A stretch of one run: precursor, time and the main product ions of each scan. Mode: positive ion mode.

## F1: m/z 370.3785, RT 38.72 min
M/Z        Int. %
---------------------
353.0418   5
352.3570   41
329.0067   10
314.3132   4
310.9963   8
300.3266   3
268.9497   7
195.0358   100
128.9533   3
116.9678   12
109.1011   3

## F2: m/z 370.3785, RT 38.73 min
M/Z        Int. %
---------------------
355.1654   21
353.2233   12
352.3612   100
314.3651   8
310.2712   5
296.1749   4

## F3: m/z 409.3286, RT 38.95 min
M/Z        Int. %
---------------------
393.2526   3
392.4042   14
391.4101   100
363.3881   4
349.3491   9
347.3247   8
345.4042   3
325.2790   4
324.1844   4
249.2147   4
221.2461   7
219.1733   3
179.1956   4
171.1171   4
165.1801   4
156.9800   7
151.1363   9
123.0135   9

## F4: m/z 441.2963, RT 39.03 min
M/Z        Int. %
---------------------
424.4165   17
423.4393   67
422.4522   8
413.4495   6
405.4053   5
399.4235   7
397.1069   5
385.4474   5
381.3469   12
359.2838   5
355.7614   7
329.2473   6
325.2115   5
316.2364   10
315.2376   100
283.2013   6
269.2928   8
171.0525   8

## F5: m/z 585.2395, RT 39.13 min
M/Z        Int. %
---------------------
568.1726   100
567.0275   5
566.3254   4
340.0059   20
211.1422   38

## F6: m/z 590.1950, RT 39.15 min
M/Z        Int. %
---------------------
573.5172   100
572.6037   83
571.6022   39
555.5282   24
546.5314   14
529.9778   19
505.3816   17
460.5338   10
451.4377   10
449.6528   7
363.3793   10
339.3077   8
335.3142   9
334.3617   8
263.1812   11
194.2486   8
187.1385   8
131.0777   8

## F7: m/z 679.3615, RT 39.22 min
M/Z        Int. %
---------------------
671.8981   30
662.5704   58
661.5663   100
653.6857   42
621.9822   47
619.5671   21
616.8096   39
594.2740   22
527.5813   20
491.3509   29
423.3569   26
415.2596   21
336.3230   20
325.2462   21
321.1543   20
305.2863   29
184.0113   70
165.0593   23

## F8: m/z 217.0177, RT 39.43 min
M/Z        Int. %
---------------------
199.1230   100
183.0442   7
173.0949   77
161.0424   5
157.0839   81
155.0579   13
133.1030   10
128.9024   7
115.0813   3

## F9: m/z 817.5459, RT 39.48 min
M/Z        Int. %
---------------------
800.6917   9
799.8101   20
781.5582   11
759.7078   8
758.1031   10
744.4136   19
688.3549   32
632.6570   28
576.3079   6
557.5745   7
507.2482   8
505.2310   100
479.3436   24
459.3716   9
457.3298   8
433.2842   43
431.3089   8
183.9887   9

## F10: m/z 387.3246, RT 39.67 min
M/Z        Int. %
---------------------
370.3961   41
369.3151   22
352.2990   29
341.3184   5
331.1410   3
329.2722   3
313.3006   6
243.1156   4
233.1895   4
229.1746   4
219.0835   7
202.0822   10
201.0800   100
197.1135   4
177.1639   4
173.0218   10
145.0575   6
105.0297   3

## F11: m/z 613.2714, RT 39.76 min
M/Z        Int. %
---------------------
604.9649   13
596.7123   12
595.5590   100
594.8107   16
590.8002   11
566.5364   11
557.1160   34
555.4993   35
552.4003   18
528.3758   19
524.0034   13
516.5886   12
359.2736   19
358.2220   14
357.3259   17
356.3578   28
355.2682   15
173.1716   12

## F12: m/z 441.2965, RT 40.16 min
M/Z        Int. %
---------------------
424.3485   27
423.3227   60
405.4949   10
396.4542   3
384.2725   6
381.2822   10
367.3038   4
356.3990   9
353.3778   5
315.1836   100
313.2982   4
298.3410   4
291.2903   3
283.3340   13
257.2549   3
203.1180   3
195.1947   4
171.0425   6

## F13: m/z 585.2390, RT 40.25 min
M/Z        Int. %
---------------------
568.0607   100
566.6749   8
527.4846   7
525.3811   4
499.9580   3
475.5193   3
472.4354   3
457.5270   4
351.4153   4
339.9956   25
299.3131   5
211.1143   24
190.9712   3
156.9908   5
137.0293   4

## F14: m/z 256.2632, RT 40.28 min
M/Z        Int. %
---------------------
239.2314   64
238.2006   100
228.1792   9
221.1157   21
214.2145   11
203.1348   9
192.1862   8
170.1796   16
168.0652   22
165.1973   7
162.9402   10
158.1036   8
150.1566   8
136.9792   10
130.0311   8
102.0110   21
95.0920    14
82.9737    14

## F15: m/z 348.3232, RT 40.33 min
M/Z        Int. %
---------------------
334.2101   15
332.2711   19
331.2332   20
330.4002   100
307.1729   11
292.2660   16
289.8863   67
288.3059   15
262.9961   31
248.1713   11
235.2085   22
230.2786   32
199.1774   21
196.1119   16
182.9354   15
177.0968   16
160.9548   14
95.0840    11

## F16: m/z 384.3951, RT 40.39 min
M/Z        Int. %
---------------------
367.3047   41
366.4282   100
356.4202   13
348.2761   5
341.9613   7
339.3456   11
338.3754   24
337.2899   11
326.3880   12
324.3757   8
299.3519   6
297.2299   6
223.1208   6
193.0343   6
168.0863   6
147.1871   6
116.8853   6
103.0259   16

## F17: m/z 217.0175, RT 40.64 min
M/Z        Int. %
---------------------
199.1180   93
188.9282   5
176.1641   8
175.1693   22
173.0257   100
157.0629   81
155.1027   92
154.0206   10
147.1650   33
144.9253   16
129.0087   32
115.0589   5
107.1169   9
100.0988   6

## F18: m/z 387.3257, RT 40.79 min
M/Z        Int. %
---------------------
369.3536   28
331.3407   7
329.3219   5
287.3490   3
265.2393   6
243.2719   7
233.2875   3
219.1470   14
217.2498   10
202.1718   7
201.0853   100
183.1304   4
173.0905   10

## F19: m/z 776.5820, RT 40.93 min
M/Z        Int. %
---------------------
776.5919   4
759.5766   5
758.6207   49
691.5497   5
591.6270   18
577.5928   12
183.9679   100

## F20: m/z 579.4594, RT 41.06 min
M/Z        Int. %
---------------------
570.6848   22
562.4645   12
561.4468   100
547.4186   9
543.6151   16
524.2763   18
523.3391   37
521.5507   36
519.3608   33
497.2969   14
491.3983   9
458.2995   14
457.3402   18
401.2280   8
267.1034   8
266.1821   12
247.2850   8
239.2161   11

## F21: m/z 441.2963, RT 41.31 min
M/Z        Int. %
---------------------
441.2941   100
432.4783   4
424.4447   16
423.3774   56
405.4329   13
383.2509   13
381.2098   6
367.3567   4
357.3125   4
316.1859   6
315.1094   54
301.1797   11
287.2097   5
283.1894   9
269.2437   6
253.2446   4
251.2744   4
157.0487   4

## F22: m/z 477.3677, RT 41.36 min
M/Z        Int. %
---------------------
460.4128   17
459.3907   100
446.8141   3
441.4695   8
436.3487   5
435.5120   5
421.1889   6
419.3617   15
417.3718   24
405.4942   8
392.4312   3
379.2897   4
279.1641   6
266.1605   4
251.1748   4
220.9405   4
196.1612   6
109.0220   5

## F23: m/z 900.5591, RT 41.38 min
M/Z        Int. %
---------------------
882.6713   98
865.7786   23
855.8475   12
842.7065   22
839.0775   15
826.6160   19
815.6199   100
813.6005   21
780.7443   22
769.9038   16
738.7293   17
716.0103   24
670.7596   14
579.7222   39
566.5973   13
516.4233   15
479.3811   15
381.3487   15

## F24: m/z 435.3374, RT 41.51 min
M/Z        Int. %
---------------------
418.4974   30
417.4348   100
377.3736   18
323.1213   23
309.3149   19
295.2435   29
294.2295   16
291.2154   37
290.1827   23
277.2335   31
276.1699   32
171.1116   16
142.1283   38
141.0855   35
128.0257   29
127.1120   37
99.1208    18
85.1171    23

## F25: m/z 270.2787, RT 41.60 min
M/Z        Int. %
---------------------
253.2455   100
252.1859   56
237.1087   9
235.2156   51
234.2038   21
228.9870   16
227.0883   12
215.1005   10
212.2156   12
210.1602   12
207.0489   14
199.1791   13
196.1053   10
187.9269   18
177.0870   12
158.1537   21
116.1251   12
83.0936    13

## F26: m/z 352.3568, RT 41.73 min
M/Z        Int. %
---------------------
335.3583   100
334.3959   11
317.3120   49
282.2906   5
268.1993   8
254.2595   8
240.1573   10
226.2323   9
212.2314   5
198.1250   7
184.1514   7
170.1591   4
163.1262   4
149.0801   4
142.1180   4
123.0830   3
114.0262   4
109.0868   4

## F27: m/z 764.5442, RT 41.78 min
M/Z        Int. %
---------------------
681.9940   7
658.2903   7
623.5035   32
456.1866   6
423.7483   7
402.8419   6
339.2887   48
284.1561   6
266.3038   6
218.9326   6
201.1635   8
187.9870   7
184.0730   100
165.9295   6
131.0841   8
117.0694   8
110.1152   6
93.0689    8

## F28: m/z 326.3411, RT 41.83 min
M/Z        Int. %
---------------------
309.2805   37
308.1620   100
298.3047   14
290.3431   10
284.1928   11
268.2880   13
265.9413   20
253.1612   8
251.0941   43
240.2693   8
237.2160   10
228.2328   7
214.1663   11
175.1623   9
165.0820   7
139.1008   10
111.0007   17
88.1144    10

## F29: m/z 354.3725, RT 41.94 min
M/Z        Int. %
---------------------
337.3051   84
336.2746   31
322.2953   15
319.3412   38
313.2723   6
295.3663   15
266.9870   19
242.2477   7
222.1632   8
210.1477   5
200.1766   5
193.2364   8
191.1783   5
175.0525   69
166.2025   5
163.1114   7
124.0613   5
103.0085   100

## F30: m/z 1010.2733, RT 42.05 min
M/Z        Int. %
---------------------
992.4669   3
925.4447   4
865.5617   6
654.2184   40
653.1656   3
636.3447   100
635.6836   8
607.4886   4
339.9291   21

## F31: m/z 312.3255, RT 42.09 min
M/Z        Int. %
---------------------
295.2788   90
294.1629   100
284.0528   13
277.2700   27
276.3322   18
270.2279   21
267.2871   23
257.2525   32
255.2060   9
252.1967   23
239.2541   19
227.0573   12
206.1998   9
183.1685   13
149.1823   9
137.0926   11
111.1102   11
81.0631    21

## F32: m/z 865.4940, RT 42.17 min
M/Z        Int. %
---------------------
847.5949   4
527.3711   8
510.3199   11
509.3162   100
481.3005   5
464.2909   6
463.2889   57

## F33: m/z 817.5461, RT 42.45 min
M/Z        Int. %
---------------------
762.6670   10
505.2289   18
481.2296   43
479.2102   44
467.0760   9
464.2343   11
463.2195   80
461.2026   99
458.1831   10
433.2331   18
292.8172   10
195.0010   14
184.0730   100

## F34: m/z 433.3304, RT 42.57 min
M/Z        Int. %
---------------------
307.2502   23
293.1672   23
289.0908   100
275.1569   78
149.0307   13
141.0626   71
127.0374   61
99.0234    20
85.0295    37

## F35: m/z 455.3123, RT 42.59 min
M/Z        Int. %
---------------------
438.5034   47
437.4891   100
436.6920   9
427.3909   6
419.4913   12
408.2792   5
398.3663   5
397.3439   10
371.2540   9
329.2528   57
315.8456   5
315.1264   67
300.3291   6
289.1860   6
188.2100   7
175.0470   8
171.1587   6
139.8772   6

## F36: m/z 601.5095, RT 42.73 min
M/Z        Int. %
---------------------
584.5313   7
583.4789   9
315.3063   57
314.3165   100
313.2983   53
271.2514   4
270.3052   5
269.3170   4
204.1725   3

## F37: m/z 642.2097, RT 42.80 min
M/Z        Int. %
---------------------
625.5277   42
624.5977   31
623.9637   15
607.0136   23
597.6384   25
593.1638   100
583.5899   16
582.4503   16
577.2907   13
550.4531   10
444.9988   31
407.6932   15
372.0743   12
371.2056   51
361.3408   32
355.1149   89
295.0639   22
223.0687   15

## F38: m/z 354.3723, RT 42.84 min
M/Z        Int. %
---------------------
339.0667   9
337.2601   49
336.3582   33
318.3264   21
317.3216   6
312.3384   83
296.1919   6
294.3149   10
271.2953   6
267.0534   13
219.2522   7
174.9878   53
144.0718   6
123.0738   6
115.9678   9
102.9813   100
102.0677   9
88.1034    5

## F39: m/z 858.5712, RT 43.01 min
M/Z        Int. %
---------------------
598.4860   7
576.5062   26
575.5034   5
534.4913   4
516.4761   12
284.0224   16
283.0188   100
262.2527   25
184.0732   31

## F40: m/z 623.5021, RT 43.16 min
M/Z        Int. %
---------------------
567.4174   100
566.7975   7
511.3469   19
367.3517   10
313.2828   45
293.2382   5
239.2147   6
223.1594   5
201.1131   6
199.1710   6
197.1715   5
187.2364   4
185.1754   4
171.0890   4
159.1545   4
157.0151   8
155.0553   4
144.9935   4

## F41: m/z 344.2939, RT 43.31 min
M/Z        Int. %
---------------------
335.8339   15
330.3028   9
327.2802   100
326.2145   44
308.1897   9
299.3368   10
296.0341   7
285.1459   20
284.1117   15
283.2778   15
282.2103   22
270.2839   16
262.9830   19
260.3153   12
246.0994   11
240.2244   10
235.1769   11
191.0998   11

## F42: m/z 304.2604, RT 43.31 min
M/Z        Int. %
---------------------
304.2608   100
169.1209   1

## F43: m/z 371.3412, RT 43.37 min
M/Z        Int. %
---------------------
371.3416   100
355.0702   2
353.0435   1
329.0070   3
310.9964   3
285.0088   1
268.9499   3
196.0393   1
195.0359   37
116.9678   5

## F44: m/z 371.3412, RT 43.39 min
M/Z        Int. %
---------------------
356.1577   4
355.0790   100
353.2186   23
329.9857   5
329.0438   18
311.1091   6
283.3205   5
269.3288   4
268.3061   7
259.1451   28
241.1414   8
194.9711   7
147.0397   7
129.0336   6

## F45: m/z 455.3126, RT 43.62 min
M/Z        Int. %
---------------------
438.3835   12
437.2877   100
400.3378   4
399.2694   5
395.4477   10
363.2949   4
351.4016   3
330.2990   3
329.2684   24
325.2169   3
315.2472   21
310.2510   3
307.2531   4
269.2694   6
227.2453   3

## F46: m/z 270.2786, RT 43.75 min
M/Z        Int. %
---------------------
253.2797   100
252.2266   98
235.2532   31
234.2273   7
233.2567   9
217.0159   11
211.8683   16
211.1597   10
210.1437   7
206.9799   40
206.2530   14
187.9686   5
185.0211   6
144.1460   6
143.0089   6
112.0453   16
105.0409   7
71.0721    17

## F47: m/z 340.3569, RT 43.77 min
M/Z        Int. %
---------------------
323.3348   71
322.3102   100
304.1312   9
286.3029   14
283.1814   10
280.1978   19
268.2894   22
266.2677   62
262.2303   14
252.1144   14
213.2050   10
209.1079   18
196.2194   14
180.1310   19
149.0980   10
109.0410   14
107.0553   10
95.1170    14

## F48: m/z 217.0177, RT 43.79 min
M/Z        Int. %
---------------------
199.1050   52
187.1801   3
173.1438   53
157.0473   100
155.0549   18
147.0437   5
119.1279   7
110.9391   25

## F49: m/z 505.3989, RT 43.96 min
M/Z        Int. %
---------------------
497.3523   5
496.4940   16
488.4595   21
487.4337   100
478.2707   5
469.5609   9
466.3914   4
463.3790   5
459.5622   4
447.7276   11
445.4430   7
433.6761   4
431.3996   8
417.4416   5
407.2262   6
405.4180   5
351.2877   4
247.2734   4

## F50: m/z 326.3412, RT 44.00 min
M/Z        Int. %
---------------------
318.2879   12
309.3108   100
308.2596   82
291.3593   28
290.2562   8
280.1172   10
269.2126   12
266.2141   8
252.2966   10
251.0581   52
242.1951   17
224.1919   11
214.2139   19
198.1662   18
186.1810   10
172.2006   12
138.9912   7
111.1170   11

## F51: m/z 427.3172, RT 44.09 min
M/Z        Int. %
---------------------
417.9353   5
409.4723   68
408.8526   6
385.2695   6
371.2512   16
369.3045   7
367.2734   6
355.3149   10
315.3438   32
287.2748   20
269.2425   100
255.2714   5
203.1928   9
185.1203   11
165.0523   5
141.1780   5
129.0141   35
110.9699   9

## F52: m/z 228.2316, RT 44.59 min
M/Z        Int. %
---------------------
211.1865   100
210.1420   30
200.0280   19
193.1642   99
192.1317   61
186.1290   37
182.1216   46
175.1827   12
170.1413   47
168.8828   6
168.1041   51
151.0934   16
147.9904   11
137.0156   6
136.1093   24
128.0732   29
116.9664   15
111.0154   10

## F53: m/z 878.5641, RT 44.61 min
M/Z        Int. %
---------------------
861.6453   22
860.5674   100
820.7072   12
819.7861   12
791.5623   40
777.4519   13
676.5977   9
637.5997   11
630.7830   10
618.5721   10
612.6344   10
605.8240   15
599.3334   13
536.5642   17
351.3848   10
339.3632   10
286.9594   71
184.1389   13

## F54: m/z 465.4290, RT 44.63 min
M/Z        Int. %
---------------------
447.4620   4
411.3738   22
393.3835   100
375.3891   40
357.3959   4
297.2953   4

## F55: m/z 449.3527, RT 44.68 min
M/Z        Int. %
---------------------
431.4013   47
393.2181   6
391.4080   5
377.4470   5
309.1773   80
308.2004   82
307.2608   24
291.1550   55
290.1592   58
289.1540   17
149.0419   6
142.0695   74
141.0131   100
100.0591   15
99.0831    24
86.0431    16
85.0737    38
82.9702    10

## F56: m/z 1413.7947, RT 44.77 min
M/Z        Int. %
---------------------
1413.7932  100
1267.7355  30
1266.7356  75
1265.7404  8
1250.7408  9
1047.6628  6
902.6060   5
901.6035   22
900.6008   9
885.6083   9
739.5508   10
738.5481   7
697.2346   14
696.2311   20
552.1884   9
551.1768   8
550.1735   15
388.1208   8

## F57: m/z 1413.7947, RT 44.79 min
M/Z        Int. %
---------------------
1413.7814  100
1267.7972  12
1266.7776  25
1265.7373  2
1250.7744  2
1047.7255  2
902.6465   1
901.7582   4
900.6537   2
885.7493   1
697.2794   3
696.2563   5
550.1888   2

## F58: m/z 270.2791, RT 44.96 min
M/Z        Int. %
---------------------
253.1674   100
252.2150   85
234.1278   21
228.1016   10
225.1429   4
214.1391   12
201.1983   4
196.1260   9
195.1629   4
170.0414   5
154.0509   6
151.1857   6
139.1084   4
130.0286   4
116.1331   8
111.0974   6
66.9646    7

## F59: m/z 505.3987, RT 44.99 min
M/Z        Int. %
---------------------
488.4001   31
487.3650   100
477.5584   5
463.5669   5
461.4536   6
455.4838   7
445.4447   14
435.4505   6
433.4064   22
429.3901   8
420.2936   6
417.3421   9
407.4073   6
375.0430   5
283.1931   5
235.1281   5
178.1796   5
132.9416   6

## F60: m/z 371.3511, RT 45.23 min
M/Z        Int. %
---------------------
355.0632   72
353.9483   8
353.2931   100
329.0416   22
310.9669   6
299.3097   24
259.1867   20
245.2888   3
241.0970   8
227.1223   3
195.0166   10
147.0014   3
129.0022   11
110.9228   4

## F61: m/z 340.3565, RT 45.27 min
M/Z        Int. %
---------------------
322.3405   69
305.0648   24
295.1019   18
283.2704   14
280.2039   23
268.1703   12
266.2537   100
248.3115   52
185.2245   12
163.1799   11
152.1124   12
150.1756   29
136.1170   10
122.1144   17
111.0818   18
97.1057    10
94.0739    14
81.0244    16

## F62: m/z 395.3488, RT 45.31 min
M/Z        Int. %
---------------------
377.4343   100
319.3412   12
317.1782   6
309.3406   8
305.2602   8
293.3132   8
281.1671   7
265.2827   7
255.2772   9
191.2015   14
179.1273   13
177.2162   6
151.1143   12
148.9512   10
137.1037   17
123.0658   15
111.0236   9
95.1302    10

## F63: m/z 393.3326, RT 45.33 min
M/Z        Int. %
---------------------
376.3940   12
375.4401   100
357.3291   13
337.2483   5
323.3119   8
309.2818   11
295.2666   9
281.2286   7
267.2259   6
253.2714   8
249.2750   5
239.2393   7
183.2084   5
179.1715   5
165.1037   6
155.0492   4
151.0931   10
123.1055   7

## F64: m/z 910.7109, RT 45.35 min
M/Z        Int. %
---------------------
892.7558   7
851.6335   13
794.5869   7
791.6945   16
788.3179   6
700.5192   13
668.9692   16
651.8139   10
650.5808   100
649.5561   47
648.6218   64
647.6107   8
628.7302   9
626.2260   10
620.8169   6
285.1098   16
284.0105   7
283.0128   38

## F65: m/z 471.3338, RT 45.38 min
M/Z        Int. %
---------------------
454.4931   4
453.5300   37
441.5405   10
437.5087   4
435.5323   7
433.3576   5
413.3420   4
411.4154   30
395.3719   6
363.3925   9
341.3103   4
331.2161   35
330.1868   100
329.1822   26
314.2812   4
270.2545   9
223.1745   4
171.0020   6

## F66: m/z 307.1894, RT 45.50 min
M/Z        Int. %
---------------------
289.1780   26
166.9863   37
148.9762   100
141.0751   24
85.0768    18
71.0879    10

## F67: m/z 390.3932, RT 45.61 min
M/Z        Int. %
---------------------
373.4225   100
355.2732   20
334.1171   10
330.1654   17
327.4065   7
325.2365   9
313.2508   9
306.2836   14
292.3226   14
279.3168   7
234.1402   8
190.2120   11
176.0713   8
173.1196   12
154.1855   10
152.1148   8
149.0775   16
135.0331   7

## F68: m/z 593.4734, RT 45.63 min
M/Z        Int. %
---------------------
585.1863   15
584.4698   10
576.5532   13
575.5516   100
561.4597   5
557.7728   10
535.5569   8
533.6183   10
531.5533   5
522.7062   18
521.5349   42
519.5390   5
499.6842   5
467.7344   4
452.5024   5
384.0631   6
365.3513   6
296.7195   4

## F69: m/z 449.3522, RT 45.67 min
M/Z        Int. %
---------------------
431.4513   11
309.1859   54
308.2096   45
307.2144   14
291.1577   91
290.1779   90
289.1265   37
149.9954   5
148.9360   7
143.0886   24
142.0770   81
141.0381   100
100.0417   16
99.0274    31
85.0237    43

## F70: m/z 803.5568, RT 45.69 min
M/Z        Int. %
---------------------
221.1812   18
220.1776   89
219.1742   100
185.0765   7
184.0732   84

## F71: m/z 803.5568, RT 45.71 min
M/Z        Int. %
---------------------
786.4186   34
784.9459   6
730.5197   7
221.1090   19
220.1258   78
219.1352   100
204.1574   5
203.1070   7

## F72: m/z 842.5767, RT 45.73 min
M/Z        Int. %
---------------------
824.4152   28
806.7590   13
783.6019   17
782.7253   40
741.6615   100
724.6440   25
700.6996   18
657.7092   40
643.7081   17
595.6963   13
565.6419   19
536.4714   16
518.5822   23
511.2838   14
500.7524   52
470.5543   20
469.4568   14
184.0291   28

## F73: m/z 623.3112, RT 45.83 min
M/Z        Int. %
---------------------
606.1691   100
604.8814   8
567.2918   18
564.6027   3
511.3817   4
321.9880   50
267.2088   83
249.2655   7

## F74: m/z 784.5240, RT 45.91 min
M/Z        Int. %
---------------------
599.5032   10
313.2738   11
260.1646   5
220.1773   10
219.1743   19
203.1436   3
184.0733   100
146.9819   5

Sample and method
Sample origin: Homo sapiens
Mass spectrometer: LTQ Orbitrap Velos
Run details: treatment: mock infection; time: 3 hours; method: lipidomics, positive mode; material: Calu-3 2B4 cells
Data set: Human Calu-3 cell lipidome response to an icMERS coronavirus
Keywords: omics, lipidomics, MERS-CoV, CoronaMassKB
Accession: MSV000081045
